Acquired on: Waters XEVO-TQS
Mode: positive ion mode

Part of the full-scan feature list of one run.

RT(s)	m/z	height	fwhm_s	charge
402	760.393	3.5e7	21	-
402	834.255	2.9e7	9	-
403	240.159	3.4e7	41	-
405	331.431	3.9e7	11	-
407	733.959	3.4e7	24	-
409	714.821	3.2e7	10	-
409	714.629	3.2e7	16	-
410	709.061	3.2e7	14	-
411	714.757	3.2e7	14	-
412	240.287	3.4e7	39	-
412	326.310	3.2e7	6	-
413	513.589	4.3e7	175	-
416	729.990	7.4e7	182	-
417	714.565	3.0e7	10	-
421	125.782	1.3e8	34	-
421	125.846	1.3e8	34	-
421	125.910	1.3e8	34	-
421	125.974	1.3e8	34	-
421	126.038	1.3e8	34	-
421	126.102	1.3e8	32	-
423	125.526	1.3e8	31	-
423	125.590	1.3e8	31	-
423	125.654	1.3e8	32	-
423	125.718	1.3e8	33	-
423	214.557	5.5e7	13	-
424	126.166	1.3e8	30	-
424	255.776	6.1e7	15	-
424	255.712	6.0e7	16	-
424	214.813	5.6e7	13	-
424	214.941	5.6e7	11	-
424	255.456	5.3e7	13	-
424	255.520	5.2e7	13	-
424	126.294	5.2e7	21	-
424	214.493	5.2e7	13	-
424	255.392	4.8e7	9	-
424	214.429	4.7e7	9	-
424	97.812	4.1e7	11	-
424	97.876	4.0e7	10	-
424	97.748	3.9e7	8	-
424	166.809	3.7e7	11	-
425	125.462	1.3e8	29	-
425	126.230	1.1e8	25	-
425	255.840	6.0e7	14	-
425	214.749	5.8e7	13	-
425	214.877	5.8e7	13	-
425	255.584	5.8e7	13	-
425	255.648	5.7e7	15	-
425	255.968	5.4e7	14	-
425	214.621	5.3e7	14	-
425	215.005	5.0e7	13	-
425	214.365	4.5e7	9	-
425	256.096	4.1e7	7	-
425	97.940	4.1e7	10	-
425	98.004	4.0e7	14	-
425	166.937	4.0e7	18	-
425	255.328	4.0e7	8	-
425	98.068	3.7e7	7	-
426	125.398	1.2e8	25	-
426	255.904	6.1e7	13	-
426	214.685	5.5e7	13	-
427	256.032	4.8e7	13	-
427	166.873	4.1e7	21	-
437	686.403	3.4e7	154	-
439	240.095	3.4e7	10	-
440	240.287	3.1e7	16	-
440	326.310	3.0e7	7	-
444	487.539	3.1e7	21	-
445	535.863	2.8e7	8	-
450	612.221	3.3e7	32	-
450	535.799	3.2e7	11	-
452	760.393	3.2e7	18	-
453	834.063	3.4e7	150	-
455	327.142	3.2e7	38	-
456	326.310	3.0e7	13	-
467	535.863	3.1e7	8	-
468	240.287	3.2e7	9	-
468	714.821	3.2e7	21	-
472	834.191	3.0e7	15	-
474	535.991	2.8e7	9	-
476	714.693	3.5e7	51	-
477	331.431	3.5e7	17	-
479	515.701	3.0e7	23	-
480	535.927	3.0e7	10	-
481	535.799	2.9e7	5	-
484	326.310	2.9e7	16	-
485	239.903	3.2e7	29	-
488	686.531	3.4e7	16	-
488	686.659	3.0e7	19	-
488	834.127	2.8e7	7	-
495	714.565	3.4e7	26	-
496	686.467	3.3e7	19	-
496	612.221	3.1e7	13	-
498	714.501	3.1e7	18	-
500	714.949	2.9e7	9	-
501	535.735	3.1e7	9	-
505	327.142	3.3e7	39	-
506	686.531	2.9e7	14	-
507	515.701	2.9e7	9	-
508	239.967	3.3e7	47	-
508	686.595	3.0e7	38	-
509	535.735	3.0e7	15	-
510	612.221	3.1e7	15	-
512	535.671	3.0e7	17	-
516	760.329	3.3e7	110	-
517	515.701	3.3e7	27	-
518	239.839	3.4e7	46	-
520	709.061	4.0e7	31	-
522	535.671	2.8e7	21	-
523	535.863	3.0e7	22	-
523	714.693	2.9e7	8	-
524	331.431	3.9e7	17	-
525	694.340	3.4e7	18	-
526	686.467	2.9e7	14	-
528	239.903	3.2e7	43	-
528	686.531	3.0e7	15	-
529	714.949	2.9e7	5	-
530	686.595	2.7e7	9	-
532	834.127	3.1e7	17	-
537	459.633	3.0e7	13	-
540	714.885	3.2e7	27	-
541	239.967	3.3e7	19	-
545	709.061	3.9e7	61	-
545	714.821	3.3e7	53	-
545	686.467	3.1e7	27	-
545	686.531	2.9e7	10	-
547	239.903	3.1e7	13	-
547	535.927	3.0e7	23	-
552	535.799	3.0e7	39	-
554	734.023	3.1e7	21	-
558	612.221	3.2e7	48	-
558	535.863	3.1e7	21	-
560	239.839	2.9e7	11	-
565	459.633	3.4e7	18	-
565	714.501	3.4e7	57	-
574	733.959	3.4e7	138	-
574	686.531	2.8e7	13	-
578	331.431	3.8e7	7	-
578	535.863	3.0e7	5	-
579	535.927	2.9e7	21	-
581	714.885	3.1e7	8	-
584	734.023	3.3e7	27	-
587	535.735	3.2e7	9	-
593	515.701	3.1e7	21	-
